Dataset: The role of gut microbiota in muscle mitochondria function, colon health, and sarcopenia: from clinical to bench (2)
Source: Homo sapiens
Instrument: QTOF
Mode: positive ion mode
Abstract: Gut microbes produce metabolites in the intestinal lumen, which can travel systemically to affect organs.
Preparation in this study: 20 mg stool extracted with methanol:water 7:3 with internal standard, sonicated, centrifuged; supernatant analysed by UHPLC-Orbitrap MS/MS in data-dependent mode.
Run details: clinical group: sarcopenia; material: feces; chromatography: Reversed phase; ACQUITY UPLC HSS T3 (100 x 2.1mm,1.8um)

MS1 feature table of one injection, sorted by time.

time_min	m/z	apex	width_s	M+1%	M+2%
2.83	311.152	4.2e2	5	-	-
2.83	241.106	3.6e2	6	-	-
2.83	125.026	3.2e2	8	-	-
2.83	211.107	1.3e3	4	-	-
2.83	256.190	8.2e2	4	-	-
2.83	442.197	6.0e2	2	-	-
2.83	214.108	5.0e2	2	-	-
2.83	126.091	4.8e2	2	-	-
2.83	172.097	4.3e2	2	-	-
2.83	317.150	3.6e2	8	-	-
2.84	188.070	1.0e3	4	-	-
2.84	102.055	6.3e2	3	-	-
2.84	246.169	6.2e2	4	-	-
2.84	197.118	4.1e2	20	-	-
2.84	248.185	4.0e2	3	-	-
2.84	114.127	3.3e2	2	-	-
2.84	339.191	2.9e2	3	-	-
2.85	363.162	1.4e3	2	-	-
2.85	130.159	1.2e3	5	-	-
2.85	295.164	1.1e3	3	-	-
2.85	358.206	9.5e2	3	-	-
2.85	227.082	5.3e2	5	-	-
2.85	195.102	5.1e2	23	-	-
2.85	295.115	4.7e2	15	-	-
2.85	315.134	3.8e2	7	-	-
2.85	249.160	2.9e2	4	-	-
2.86	247.108	8.4e2	4	-	-
2.86	153.091	6.8e2	60	-	-
2.86	300.159	5.5e2	3	-	-
2.86	309.095	4.6e2	3	-	-
2.86	97.065	4.2e2	6	-	-
2.86	267.169	3.8e2	11	-	-
2.86	301.166	3.7e2	4	-	-
2.87	383.181	6.6e2	2	-	-
2.87	169.085	5.1e2	8	-	-
2.87	141.091	4.5e2	42	-	-
2.87	351.106	3.0e2	4	-	-
2.87	450.160	2.9e2	3	-	-
2.88	114.092	1.1e3	3	-	-
2.88	279.206	6.6e2	3	-	-
2.88	255.121	5.1e2	6	-	-
2.88	597.272	3.3e2	5	-	-
2.88	311.110	5.3e2	3	-	-
2.88	237.160	3.8e2	10	-	-
2.88	91.015	3.0e2	7	-	-
2.89	506.192	1.4e3	3	32	-
2.89	251.137	4.7e2	2	-	-
2.89	207.148	4.4e2	2	-	-
2.89	195.063	3.2e2	3	-	-
2.89	297.131	3.2e2	5	-	-
2.90	282.180	8.3e2	3	-	-
2.90	585.349	7.7e2	2	-	-
2.90	137.060	5.2e2	21	-	-
2.90	715.202	4.2e2	22	-	-
2.90	333.181	3.8e2	5	-	-
2.90	222.113	3.7e2	2	-	-
2.90	107.049	3.4e2	4	-	-
2.90	322.138	3.3e2	2	-	-
2.91	291.173	6.3e2	5	-	-
2.91	296.137	4.4e2	2	-	-
2.92	190.139	1.4e3	4	-	-
2.92	191.155	1.4e3	7	-	-
2.92	302.150	6.4e2	4	-	-
2.92	292.211	6.2e2	3	-	-
2.92	166.087	6.1e2	4	-	-
2.92	267.083	4.1e2	3	-	-
2.92	243.148	2.9e2	3	-	-
2.92	364.180	2.8e2	2	-	-
2.92	251.175	1.3e3	5	-	-
2.92	303.134	1.2e3	5	-	-
2.92	310.176	5.0e2	3	-	-
2.92	272.089	4.7e2	2	-	-
2.92	202.107	4.4e2	2	-	-
2.92	87.044	3.2e2	3	-	-
2.93	104.070	9.5e2	3	-	-
2.93	337.184	5.5e2	3	-	-
2.93	184.097	3.0e2	2	-	-
2.94	217.097	1.2e3	3	-	-
2.94	316.138	1.2e3	6	-	-
2.94	169.077	1.1e3	6	-	-
2.94	171.092	9.4e2	4	-	-
2.94	403.270	3.5e2	2	-	-
2.95	263.139	1.4e3	3	-	-
2.95	366.169	7.0e2	3	-	-
2.95	305.222	5.5e2	3	-	-
2.95	215.082	3.8e2	3	-	-
2.95	331.165	3.4e2	3	-	-
2.95	271.114	3.3e2	3	-	-
2.96	299.196	1.2e3	3	-	-
2.96	409.110	7.2e2	16	-	-
2.96	190.050	4.8e2	3	-	-
2.96	279.171	3.4e2	4	-	-
2.96	243.120	2.9e2	2	-	-
2.97	483.146	5.8e2	2	-	-
2.97	179.070	4.0e2	5	-	-
2.97	411.125	3.8e2	18	-	-
2.97	79.055	3.0e2	9	-	-
2.97	225.074	9.7e2	3	-	-
2.97	158.979	8.3e2	3	-	-
2.97	139.075	6.3e2	3	-	-
